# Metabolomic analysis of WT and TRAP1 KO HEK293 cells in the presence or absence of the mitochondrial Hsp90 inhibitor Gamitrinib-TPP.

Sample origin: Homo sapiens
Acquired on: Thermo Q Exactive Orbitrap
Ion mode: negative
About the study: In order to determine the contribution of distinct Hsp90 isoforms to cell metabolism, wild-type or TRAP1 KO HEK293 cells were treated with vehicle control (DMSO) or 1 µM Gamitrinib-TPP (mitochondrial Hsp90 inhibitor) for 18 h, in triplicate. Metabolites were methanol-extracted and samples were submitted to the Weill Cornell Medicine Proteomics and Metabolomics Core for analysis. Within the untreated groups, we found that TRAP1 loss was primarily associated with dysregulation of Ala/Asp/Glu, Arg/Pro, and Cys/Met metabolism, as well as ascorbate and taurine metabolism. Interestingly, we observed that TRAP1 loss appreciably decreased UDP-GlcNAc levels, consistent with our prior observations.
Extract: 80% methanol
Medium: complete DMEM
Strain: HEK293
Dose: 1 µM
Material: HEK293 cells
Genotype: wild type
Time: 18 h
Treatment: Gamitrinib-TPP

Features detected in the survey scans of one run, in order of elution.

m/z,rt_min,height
255.913,12.66,1.5e5
386.956,12.66,1.4e5
332.891,12.66,1.4e5
272.924,12.66,1.4e5
296.870,12.66,1.2e5
256.910,12.66,1.1e5
241.060,12.66,1.0e5
427.964,12.66,8.3e4
256.918,12.66,6.8e4
296.895,12.66,4.9e4
173.009,12.66,4.6e4
405.128,12.66,3.7e4
156.936,12.66,2.6e4
405.983,12.68,2.2e5
523.999,12.68,2.2e5
266.968,12.68,1.7e5
268.983,12.68,7.5e4
704.061,12.68,6.3e4
138.980,12.68,6.2e4
209.013,12.68,4.1e4
272.018,12.68,4.1e4
149.061,12.68,3.2e4
243.989,12.68,2.7e4
402.995,12.70,1.5e5
176.926,12.70,8.2e4
364.945,12.70,4.1e4
122.033,12.70,2.8e4
193.953,12.72,2.3e5
245.007,12.72,1.3e5
154.928,12.72,8.9e4
404.053,12.72,6.9e4
503.960,12.72,5.7e4
236.957,12.72,5.0e4
154.975,12.72,4.9e4
244.006,12.72,3.1e4
165.041,12.72,2.9e4
195.951,12.74,1.8e5
99.009,12.74,1.7e5
96.944,12.74,1.6e5
292.910,12.74,1.3e5
424.966,12.74,7.8e4
96.960,12.74,5.7e4
612.806,12.74,4.2e4
252.993,12.74,3.9e4
219.175,12.74,3.9e4
180.977,12.74,2.9e4
153.056,12.74,2.6e4
134.943,12.76,3.2e5
140.977,12.76,2.5e5
189.052,12.76,2.4e5
652.762,12.76,1.2e5
214.996,12.76,1.1e5
96.964,12.76,7.0e4
392.905,12.76,7.0e4
198.918,12.78,3.2e5
73.030,12.78,3.2e5
158.925,12.78,2.8e5
385.972,12.78,9.8e4
496.863,12.78,8.2e4
142.975,12.78,4.2e4
586.857,12.81,1.7e5
608.840,12.81,1.5e5
232.902,12.81,1.4e5
238.981,12.81,6.9e4
139.980,12.81,6.5e4
684.840,12.81,6.2e4
73.233,12.81,4.5e4
233.155,12.81,4.3e4
316.868,12.81,2.8e4
398.886,12.83,1.1e5
192.014,12.83,9.5e4
730.768,12.83,6.6e4
806.767,12.83,4.3e4
80.963,12.83,2.8e4
514.825,12.85,1.1e5
513.823,12.85,1.0e5
164.957,12.85,5.1e4
414.886,12.85,4.8e4
154.026,12.85,4.1e4
187.002,12.85,3.8e4
111.031,12.85,3.2e4
135.045,12.87,1.5e5
176.929,12.87,1.3e5
322.045,12.87,8.5e4
706.823,12.87,7.1e4
538.819,12.87,5.6e4
276.937,12.87,5.2e4
308.058,12.87,4.4e4
804.803,12.87,3.7e4
732.731,12.87,3.2e4
168.067,12.87,2.5e4
135.032,12.89,7.1e4
179.976,12.89,4.7e4
184.062,12.89,4.6e4
175.025,12.89,3.9e4
339.200,12.89,3.2e4
99.028,12.89,2.8e4
79.966,12.89,2.7e4
92.975,12.91,3.4e5
197.895,12.91,8.1e4
